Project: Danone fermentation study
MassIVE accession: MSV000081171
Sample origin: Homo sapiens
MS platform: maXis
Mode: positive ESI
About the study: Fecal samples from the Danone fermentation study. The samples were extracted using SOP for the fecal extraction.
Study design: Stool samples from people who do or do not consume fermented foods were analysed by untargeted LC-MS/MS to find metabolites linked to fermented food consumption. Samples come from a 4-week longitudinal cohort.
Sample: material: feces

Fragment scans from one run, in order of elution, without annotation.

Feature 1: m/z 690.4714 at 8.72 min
m/e,rel. int.
690.472,100
687.992,18
688.499,17
206.139,8
264.182,6
687.515,5
81.036,4
87.042,4
157.122,4
215.152,4

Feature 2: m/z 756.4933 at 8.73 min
m/e,rel. int.
756.494,100
754.519,35
754.017,33
87.044,16
337.104,12
203.126,5
733.482,4
81.033,4
287.187,4
200.120,3

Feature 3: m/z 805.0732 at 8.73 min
m/e,rel. int.
117.090,100
233.176,48
175.132,47
244.164,37
215.146,32
273.189,32
99.081,31
101.097,31
447.291,30
389.253,28

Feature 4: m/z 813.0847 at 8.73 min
m/e,rel. int.
813.083,100
117.091,40
175.133,24
621.420,21
563.376,18
99.079,18
679.456,18
505.334,15
447.294,13
389.260,12

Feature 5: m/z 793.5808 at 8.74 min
m/e,rel. int.
117.091,100
175.134,92
233.173,87
204.155,35
87.044,33
137.106,26
157.123,20
756.986,20
115.074,17
99.080,17

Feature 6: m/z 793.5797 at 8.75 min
m/e,rel. int.
117.091,100
233.175,94
175.133,74
108.085,45
204.156,44
115.077,42
291.215,36
262.197,33
159.137,27
137.104,19

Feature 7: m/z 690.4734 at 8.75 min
m/e,rel. int.
690.470,100
687.991,22
688.492,11
206.140,8
186.123,7
117.089,7
295.193,7
157.119,5
545.368,5
687.620,5

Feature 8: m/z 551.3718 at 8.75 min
m/e,rel. int.
551.369,100
282.277,19
298.342,16
89.057,15
549.363,13
187.781,12
203.095,12
337.093,12
228.823,11
545.977,11

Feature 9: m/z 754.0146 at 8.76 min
m/e,rel. int.
754.023,100
87.043,82
751.552,44
337.106,38
733.503,29
81.031,15
752.026,15
203.122,11
261.170,10
475.288,10

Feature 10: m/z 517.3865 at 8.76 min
m/e,rel. int.
517.390,100
233.113,61
515.352,27
235.128,21
515.317,16
234.125,8
515.435,7
144.939,6
515.278,6
359.223,6

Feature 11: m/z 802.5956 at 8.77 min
m/e,rel. int.
117.091,100
215.147,65
186.124,61
244.165,60
175.133,55
621.421,53
679.460,48
273.187,45
302.208,43
563.376,41

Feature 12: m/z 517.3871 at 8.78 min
m/e,rel. int.
515.358,100
517.394,62
233.112,25
235.136,12
101.068,11
89.064,10
173.073,7
212.133,7
163.075,7
337.106,7

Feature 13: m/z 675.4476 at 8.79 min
m/e,rel. int.
365.135,100
675.451,87
337.103,42
673.470,20
672.968,20
357.278,19
366.137,8
87.044,7
206.142,6
672.470,6

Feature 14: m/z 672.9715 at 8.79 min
m/e,rel. int.
672.978,100
669.433,73
670.454,31
99.081,29
157.120,28
365.127,28
296.263,21
611.233,21
652.447,20
669.947,20

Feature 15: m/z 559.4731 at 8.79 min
m/e,rel. int.
559.469,100
557.445,21
557.355,18
97.100,17
117.092,17
279.237,16
515.316,14
119.085,14
556.338,14
101.070,14

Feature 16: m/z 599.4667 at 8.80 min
m/e,rel. int.
599.461,100
365.137,20
597.420,18
413.373,17
87.039,16
101.068,16
319.194,16
596.416,15
597.360,15
135.115,14

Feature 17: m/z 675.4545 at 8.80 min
m/e,rel. int.
365.136,100
675.451,56
337.104,39
673.481,18
672.971,18
157.124,9
366.138,8
672.450,6
99.081,6
264.180,5

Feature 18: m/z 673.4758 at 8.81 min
m/e,rel. int.
673.477,100
337.108,59
365.140,45
99.078,42
671.517,39
670.461,29
669.923,28
215.181,22
671.428,21
206.118,19

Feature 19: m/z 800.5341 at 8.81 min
m/e,rel. int.
800.538,100
273.187,64
117.090,57
447.290,42
233.176,39
175.132,38
215.146,35
186.123,35
798.564,34
621.427,32

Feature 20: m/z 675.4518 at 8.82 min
m/e,rel. int.
365.137,100
337.104,58
675.445,39
673.469,14
99.079,10
366.136,6
157.125,6
87.047,5
338.113,5
264.191,5

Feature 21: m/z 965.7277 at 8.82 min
m/e,rel. int.
965.726,100
309.275,27
310.285,11
963.615,8
961.795,8
962.790,6
963.581,6
921.604,6
87.043,5
360.254,5

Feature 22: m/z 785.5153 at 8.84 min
m/e,rel. int.
785.514,100
783.537,31
783.036,30
87.042,19
762.506,13
337.109,11
117.090,9
203.130,9
763.034,9
99.080,7

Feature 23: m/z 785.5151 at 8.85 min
m/e,rel. int.
785.516,100
783.036,44
783.541,41
87.043,17
203.127,6
81.030,5
763.019,5
762.518,4
417.247,3
115.076,3

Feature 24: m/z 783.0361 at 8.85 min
m/e,rel. int.
783.041,100
87.044,88
762.513,42
779.506,22
763.002,22
365.135,16
203.129,15
763.518,15
258.163,14
337.116,14

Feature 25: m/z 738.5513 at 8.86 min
m/e,rel. int.
738.542,100
735.453,22
736.460,22
175.133,19
117.090,17
409.267,14
496.331,14
447.296,14
525.357,13
736.515,12

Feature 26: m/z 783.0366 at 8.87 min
m/e,rel. int.
783.037,100
87.044,98
763.017,30
781.061,25
762.509,25
780.557,16
117.090,15
779.515,11
200.122,11
175.136,10

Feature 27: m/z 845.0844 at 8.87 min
m/e,rel. int.
845.084,100
842.604,18
842.107,16
365.141,12
841.576,10
117.092,9
843.566,7
843.118,7
337.106,5
841.224,4

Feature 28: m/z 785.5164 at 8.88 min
m/e,rel. int.
785.517,100
783.540,34
783.037,29
87.043,16
762.518,3
229.141,3
763.515,3
763.018,3
203.132,2
258.163,2

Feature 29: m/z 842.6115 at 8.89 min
m/e,rel. int.
842.607,100
117.091,40
365.137,30
505.332,27
337.102,26
81.033,25
175.131,25
99.080,24
233.175,17
840.907,17

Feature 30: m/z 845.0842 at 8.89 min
m/e,rel. int.
845.086,100
842.608,23
842.104,15
843.106,8
843.581,7
117.090,5
175.132,3
841.240,3
273.185,3
99.079,2
